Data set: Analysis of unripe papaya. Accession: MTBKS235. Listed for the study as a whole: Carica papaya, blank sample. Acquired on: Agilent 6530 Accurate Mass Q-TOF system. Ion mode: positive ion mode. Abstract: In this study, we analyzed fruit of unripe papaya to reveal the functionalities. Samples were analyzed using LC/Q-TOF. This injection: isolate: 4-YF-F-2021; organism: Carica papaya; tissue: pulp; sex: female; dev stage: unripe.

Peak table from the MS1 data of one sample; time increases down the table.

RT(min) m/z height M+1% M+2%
37.05 698.577 1.7e3 - -
37.05 449.329 1.5e3 - -
37.05 303.287 1.3e3 - -
37.07 634.533 1.5e3 - -
37.07 115.083 1.4e3 - -
37.07 663.452 1.3e3 - -
37.10 452.362 2.2e3 - -
37.10 340.390 2.5e3 30 -
37.11 656.537 1.4e3 56 -
37.11 684.565 1.3e3 - -
37.12 172.097 2.3e3 - -
37.12 427.373 3.0e3 - -
37.12 421.320 1.6e3 - -
37.13 616.469 1.3e3 - -
37.14 572.469 1.7e3 - -
37.15 392.286 2.4e3 - -
37.15 414.355 1.6e3 - -
37.15 516.421 1.4e3 - -
37.15 699.581 1.3e3 - -
37.15 634.529 2.3e3 - -
37.15 759.562 1.6e3 67 -
37.16 784.582 2.4e3 52 -
37.16 698.584 2.0e3 - -
37.17 312.359 1.6e3 - -
37.17 279.158 2.7e3 - -
37.17 780.548 2.7e3 66 -
37.17 433.328 2.4e3 - -
37.17 782.564 2.0e3 52 -
37.17 612.467 1.5e3 - -
37.17 773.518 1.5e3 - -
37.17 663.446 1.4e3 - -
37.17 774.550 1.3e3 - -
37.18 417.356 1.8e3 - -
37.19 628.373 2.5e3 - -
37.19 611.462 2.4e3 46 -
37.19 813.511 1.3e3 - -
37.19 712.598 2.0e3 - -
37.19 686.550 1.6e3 - -
37.19 838.626 1.6e3 70 -
37.20 291.194 2.2e3 18 -
